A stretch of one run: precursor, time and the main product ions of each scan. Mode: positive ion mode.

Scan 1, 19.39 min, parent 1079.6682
199.1330:8 214.1182:7 257.1357:10 271.1514:18 301.1622:8 315.1777:10 485.2723:8 529.2988:10 573.3229:10 617.3496:8 749.4279:18 821.4495:16 822.4522:8 835.4658:8 849.4805:12 921.5381:100 922.5419:48 923.5443:15 937.5330:91 938.5362:43 939.5397:12 1079.6676:42

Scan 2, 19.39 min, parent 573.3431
197.0787:18 198.0859:10 199.1327:9 213.0729:9 228.0970:9 241.1044:9 271.1517:10 285.1308:12 372.1945:9 444.2327:22 444.7355:9 465.2563:9 472.2649:9 480.2791:11 494.2771:100 494.7790:51 495.2808:15 502.2746:75 502.7753:33 503.2776:14 529.2983:9 550.3395:13

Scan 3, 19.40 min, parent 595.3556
197.0789:8 198.0852:7 199.1329:13 213.0733:8 228.0970:7 241.1048:8 271.1515:10 285.1305:9 329.1565:6 430.2343:7 466.2447:14 466.7483:6 502.2926:7 516.2898:100 516.7917:44 517.2928:15 524.2871:67 524.7892:38 525.2902:13 572.3521:11 572.8545:7 573.3232:8

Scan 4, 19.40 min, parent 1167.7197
257.1356:9 271.1518:18 529.2975:9 573.3240:10 617.3489:13 705.4031:10 749.4283:9 793.4520:12 837.4825:27 838.4879:11 909.5029:20 910.5038:8 923.5165:10 937.5330:15 938.5354:8 1009.5898:100 1010.5908:59 1011.5966:18 1025.5857:99 1026.5873:47 1027.5914:16 1167.7206:84

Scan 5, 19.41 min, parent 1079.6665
199.1326:8 200.1018:7 214.1171:8 227.1251:8 257.1359:10 271.1516:22 301.1616:7 417.2096:7 485.2711:7 529.2980:10 573.3237:9 617.3494:10 749.4276:17 821.4478:17 849.4816:12 921.5373:100 922.5411:51 923.5423:15 937.5322:93 938.5356:46 939.5380:15 1079.6671:44

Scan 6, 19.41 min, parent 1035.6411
214.1169:8 241.1048:7 257.1360:10 271.1512:19 301.1609:7 315.1774:8 373.1837:8 417.2092:7 441.2453:8 485.2729:9 529.2984:9 573.3246:7 705.4017:14 777.4230:12 805.4554:9 877.5121:100 878.5145:49 879.5173:14 893.5068:93 894.5102:44 895.5112:13 1035.6420:26

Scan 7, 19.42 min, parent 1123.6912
214.1182:8 257.1358:9 271.1520:21 315.1779:10 529.2984:10 573.3246:11 617.3499:8 705.4029:9 749.4290:8 793.4547:24 794.4594:11 865.4769:17 866.4800:10 879.4917:9 893.5077:11 965.5650:100 966.5685:52 967.5730:16 981.5604:93 982.5628:48 983.5663:13 1123.6962:57

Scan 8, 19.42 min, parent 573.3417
197.0784:12 198.0864:7 199.1332:11 213.0737:7 228.0978:8 241.1044:9 271.1519:9 285.1306:6 386.2116:7 444.2333:22 444.7336:8 472.2632:8 480.2792:9 494.2772:100 494.7797:49 495.2791:13 502.2746:69 502.7769:38 503.2782:11 529.2977:7 550.3398:9 550.8406:7

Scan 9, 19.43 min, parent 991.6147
214.1182:9 227.1255:7 257.1360:8 271.1519:19 285.1306:7 315.1785:7 329.1559:10 373.1831:11 417.2093:8 441.2469:9 485.2715:11 529.2994:8 661.3768:10 733.4003:11 761.4288:7 833.4872:100 834.4899:45 835.4924:14 849.4810:88 850.4845:44 851.4864:11 991.6152:22

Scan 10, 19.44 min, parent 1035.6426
200.1018:8 214.1180:10 257.1361:13 271.1520:19 315.1787:8 329.1587:7 373.1845:9 417.2104:10 485.2715:11 529.2980:10 573.3246:7 617.3510:8 705.4026:14 777.4244:15 805.4550:10 877.5130:100 878.5175:48 879.5184:15 893.5078:90 894.5112:45 895.5128:12 1035.6432:29

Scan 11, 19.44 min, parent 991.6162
200.1020:7 214.1170:7 227.1255:6 257.1360:11 271.1523:14 285.1307:6 329.1572:9 373.1832:8 441.2461:11 485.2727:10 529.2979:7 573.3241:7 661.3767:9 733.3974:11 761.4280:8 833.4861:100 834.4894:45 835.4910:14 849.4810:91 850.4843:41 851.4861:11 991.6171:18

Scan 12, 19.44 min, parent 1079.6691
200.1017:8 214.1174:8 257.1355:11 271.1518:20 315.1785:9 441.2458:8 485.2704:8 529.2986:10 573.3240:9 617.3497:8 705.4016:8 749.4286:19 821.4484:18 822.4509:8 849.4812:12 921.5381:100 922.5424:49 923.5461:15 937.5338:89 938.5368:47 939.5406:13 1079.6688:43

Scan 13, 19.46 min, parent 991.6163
200.1016:8 214.1174:9 227.1254:7 241.1047:7 257.1360:11 271.1520:17 272.1235:8 329.1577:10 373.1825:11 441.2453:12 485.2724:9 529.2972:9 661.3752:10 733.3962:12 761.4278:7 833.4844:100 834.4886:41 835.4911:12 849.4798:95 850.4828:40 851.4857:11 991.6161:17

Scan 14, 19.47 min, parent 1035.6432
200.1018:7 214.1176:10 227.1257:7 257.1353:12 271.1514:19 301.1619:8 373.1827:8 417.2099:9 485.2724:10 529.2972:10 573.3233:8 617.3491:8 705.4022:12 777.4238:12 805.4536:9 877.5123:100 878.5149:49 879.5175:13 893.5060:88 894.5091:41 895.5114:14 1035.6417:29

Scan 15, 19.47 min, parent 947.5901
200.1015:7 242.1123:7 257.1356:10 271.1516:15 272.1230:9 316.1490:7 329.1567:10 356.2169:7 373.1820:9 397.2199:11 413.2509:7 441.2465:12 485.2720:7 617.3509:10 689.3701:11 789.4593:100 790.4628:44 791.4648:11 805.4545:96 806.4572:41 807.4579:8 947.5902:18

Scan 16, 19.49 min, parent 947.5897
200.1023:10 257.1364:9 271.1520:14 272.1237:12 285.1306:9 316.1508:8 329.1573:15 373.1838:9 397.2196:10 413.2513:8 441.2452:14 485.2719:8 617.3514:9 689.3703:10 717.4022:9 789.4604:100 790.4632:43 791.4663:12 805.4552:89 806.4581:34 807.4600:11 947.5909:17

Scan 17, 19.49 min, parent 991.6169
200.1016:9 214.1172:8 257.1356:11 271.1515:19 315.1773:8 329.1578:11 373.1835:9 441.2465:10 485.2715:9 529.2975:9 573.3235:7 661.3763:12 733.3965:11 761.4277:8 833.4861:100 834.4904:45 835.4923:13 849.4810:95 850.4835:41 851.4874:12 945.6116:7 991.6162:20

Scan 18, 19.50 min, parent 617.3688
197.0787:7 198.0867:8 199.1331:20 213.0725:6 228.0967:7 241.1044:8 271.1523:9 285.1322:7 329.1576:8 488.2590:10 488.7604:7 502.2757:6 516.2908:7 524.3049:6 538.3040:90 538.8059:51 539.3054:15 539.8080:6 546.3007:100 546.8029:62 547.3043:20 594.3670:9

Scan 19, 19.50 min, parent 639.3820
197.0791:6 198.0861:6 199.1328:26 228.0969:5 241.1043:7 271.1521:12 285.1314:7 329.1570:5 430.2374:5 474.2616:6 510.2730:10 510.7733:6 538.3024:7 546.3197:7 560.3164:87 560.8187:54 561.3199:21 568.3142:100 568.8160:65 569.3163:22 569.8211:6 616.3788:8

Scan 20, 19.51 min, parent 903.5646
242.1116:9 257.1362:8 271.1522:9 272.1237:12 285.1318:13 301.1264:8 329.1577:10 369.2247:8 373.1841:9 397.2195:15 413.2497:8 417.2091:8 573.3232:7 645.3454:12 745.4344:100 746.4372:39 747.4404:9 761.4285:90 762.4323:35 763.4363:8 857.5589:8 903.5634:20

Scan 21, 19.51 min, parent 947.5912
200.1023:8 214.1176:7 257.1363:11 271.1523:13 272.1241:8 285.1314:11 329.1571:12 356.2174:7 373.1843:9 397.2205:9 413.2520:8 441.2455:13 617.3498:10 689.3701:9 717.4016:8 789.4593:100 790.4623:42 791.4656:10 805.4542:88 806.4569:34 807.4601:10 947.5917:17

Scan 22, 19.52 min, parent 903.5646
197.0789:6 257.1352:7 271.1512:8 272.1229:9 285.1304:13 329.1568:12 369.2252:8 373.1835:10 397.2188:10 441.2456:9 461.2353:7 485.2722:7 573.3240:9 645.3453:8 673.3749:6 745.4335:100 746.4365:36 747.4393:9 761.4285:87 762.4322:39 763.4322:10 903.5647:16

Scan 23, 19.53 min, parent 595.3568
184.0705:6 197.0790:9 198.0856:8 199.1331:19 213.0743:7 228.0969:8 241.1053:8 242.1119:7 271.1523:8 285.1316:7 329.1579:8 466.2456:15 466.7485:7 494.2780:7 516.2907:85 516.7924:49 517.2936:16 524.2883:100 524.7898:54 525.2918:18 572.3531:6 573.3240:7

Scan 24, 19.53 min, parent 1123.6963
199.1328:5 243.1200:5 257.1362:5 271.1516:13 315.1779:5 573.3243:7 617.3499:6 661.3754:6 705.4005:5 749.4275:5 793.4553:14 794.4579:6 865.4762:12 866.4811:6 893.5070:9 965.5636:88 966.5668:46 967.5701:13 981.5582:100 982.5619:52 983.5661:15 1123.6934:40

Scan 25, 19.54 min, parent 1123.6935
199.1329:6 214.1169:5 257.1359:6 271.1518:13 315.1778:5 529.2985:6 573.3239:7 617.3497:6 661.3766:6 705.4016:6 749.4285:6 793.4548:16 794.4568:7 865.4763:10 893.5051:7 965.5635:93 966.5667:47 967.5706:13 981.5585:100 982.5614:55 983.5640:14 1123.6931:37

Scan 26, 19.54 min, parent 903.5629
197.0782:7 242.1118:9 271.1516:11 272.1230:11 285.1303:17 286.1367:8 316.1501:8 329.1570:11 369.2245:10 373.1834:7 397.2202:11 417.2072:7 441.2455:9 645.3458:10 673.3790:7 745.4338:100 746.4366:42 747.4392:8 761.4287:87 762.4324:35 763.4338:8 903.5644:16

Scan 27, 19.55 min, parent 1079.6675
199.1329:6 214.1171:5 257.1359:7 271.1513:11 301.1620:4 485.2725:5 529.2975:5 573.3230:5 617.3506:5 661.3760:5 749.4277:12 750.4330:5 821.4478:8 822.4518:5 849.4816:6 921.5380:90 922.5411:44 923.5430:13 937.5320:100 938.5359:52 939.5381:15 1079.6675:24

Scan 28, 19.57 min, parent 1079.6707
199.1329:5 214.1177:6 257.1360:6 271.1517:14 301.1621:5 315.1777:6 529.2980:7 573.3223:6 617.3502:6 661.3753:5 705.4008:5 749.4274:12 750.4304:5 821.4470:10 849.4808:6 921.5370:89 922.5411:46 923.5427:14 937.5315:100 938.5352:51 939.5380:15 1079.6661:25

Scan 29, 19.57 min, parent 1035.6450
214.1174:5 257.1363:6 271.1518:10 315.1783:5 373.1830:5 417.2083:4 485.2713:5 529.2985:5 573.3230:4 705.4015:8 777.4223:7 805.4546:5 877.5117:83 878.5155:39 879.5178:11 893.5068:100 894.5109:41 895.5131:13 1035.6400:15

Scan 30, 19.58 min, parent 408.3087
81.0184:57 94.0261:21 95.0334:4 108.0422:7 122.0574:6 136.0730:11 137.0807:8 150.0896:10 151.0956:5 164.1053:11 178.1204:15 192.1364:12 206.1515:12 221.1753:24 222.1784:5 248.1619:9 250.1779:100 251.1814:17 266.1729:28 283.2635:12 284.2663:4

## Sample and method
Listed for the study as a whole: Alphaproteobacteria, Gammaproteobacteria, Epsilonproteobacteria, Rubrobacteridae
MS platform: maXis
Material: bacterial cells
Extract: acetone extract of biomass
Method: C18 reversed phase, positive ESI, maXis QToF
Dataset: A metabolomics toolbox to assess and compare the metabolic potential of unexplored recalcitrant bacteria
